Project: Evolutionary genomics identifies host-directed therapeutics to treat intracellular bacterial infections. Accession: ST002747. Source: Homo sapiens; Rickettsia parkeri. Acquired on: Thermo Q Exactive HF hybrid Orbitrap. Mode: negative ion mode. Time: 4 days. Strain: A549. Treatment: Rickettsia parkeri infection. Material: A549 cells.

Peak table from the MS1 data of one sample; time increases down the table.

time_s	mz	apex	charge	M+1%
211	904.565	5.7e5	-	-
211	301.795	5.2e5	-	-
211	933.533	2.9e5	-	-
211	326.188	2.4e5	-	-
211	355.187	2.2e5	-	-
211	839.488	4.0e5	-	-
211	379.322	3.0e5	-	-
212	383.316	2.6e5	-	-
212	903.562	1.1e6	-	-
212	436.380	1.9e5	-	-
213	518.362	3.4e5	-	-
213	476.342	2.6e5	1	49
213	490.358	2.2e5	-	-
214	802.525	3.7e5	1	39
214	540.318	2.8e5	-	-
214	405.268	3.8e5	1	29
214	368.247	2.2e5	-	-
214	935.551	1.7e5	1	41
214	473.286	3.1e5	-	-
214	661.441	2.3e5	-	-
214	762.509	2.2e5	1	65
214	459.270	2.2e5	-	-
215	789.473	1.3e6	1	53
215	641.555	5.6e5	1	43
215	494.331	2.5e5	1	38
215	469.354	4.0e5	1	36
215	455.338	2.2e5	-	-
215	445.309	1.7e5	-	-
216	790.562	2.5e5	-	-
216	803.473	2.1e5	-	-
216	715.456	4.3e5	-	-
216	347.295	2.6e5	-	-
217	716.460	3.2e5	-	-
217	842.593	2.3e5	1	50
217	792.577	8.0e5	1	53
217	903.561	6.8e5	1	50
217	778.562	4.6e5	1	55
217	847.475	1.8e5	-	-
217	901.547	8.8e5	1	48
217	1326.753	2.3e5	-	-
218	815.489	1.1e6	1	55
219	757.280	5.5e5	-	-
219	694.284	4.8e5	1	40
219	1012.184	4.7e5	-	-
219	463.767	2.4e5	-	-
219	927.539	1.1e6	1	44
219	691.456	9.5e5	1	39
219	950.480	4.5e5	1	64
220	933.492	6.1e5	1	54
220	738.509	5.9e5	1	50
220	1029.509	4.0e5	1	65
220	1015.496	2.5e5	1	71
220	963.477	2.2e5	-	-
220	923.464	2.1e5	1	82
220	608.394	8.1e5	1	34
220	774.278	6.8e5	1	35
220	1123.675	5.0e5	1	72
220	463.265	4.9e5	-	-
220	389.306	2.7e5	-	-
220	356.172	1.8e5	-	-
220	500.378	1.5e6	1	35
220	688.493	2.3e5	-	-
221	859.476	3.0e5	1	42
221	876.465	2.7e5	-	-
221	650.441	1.9e5	-	-
222	552.184	1.0e6	1	27
222	301.793	4.5e5	-	-
222	874.495	4.1e5	1	25
222	955.494	2.0e5	1	79
222	741.472	8.2e5	1	51
222	297.280	6.7e5	1	24
222	1352.770	3.7e5	1	87
223	689.217	2.8e5	-	-
224	903.562	1.1e6	1	66
224	673.223	2.4e5	-	-
224	802.308	1.8e5	-	-
224	873.491	8.1e5	-	-
224	301.790	3.9e5	-	-
224	807.560	2.3e5	-	-
224	917.541	1.9e5	-	-
224	1149.690	5.9e5	1	67
224	792.538	2.3e5	-	-
225	423.327	2.5e5	-	-
225	690.473	2.2e5	-	-
225	638.441	2.0e5	-	-
226	673.482	2.3e5	-	-
226	799.475	2.0e5	-	-
226	424.380	2.0e5	-	-
226	506.361	5.0e5	-	-
226	373.311	2.5e5	-	-
226	804.578	1.8e5	-	-
226	792.577	1.8e5	1	57
227	664.457	9.1e5	1	36
227	401.327	2.6e5	-	-
227	806.594	2.6e5	1	64
227	411.327	2.0e5	-	-
228	650.441	7.2e5	1	33
228	885.491	3.4e5	1	62
228	902.480	2.6e5	1	46
228	818.595	2.2e5	1	48
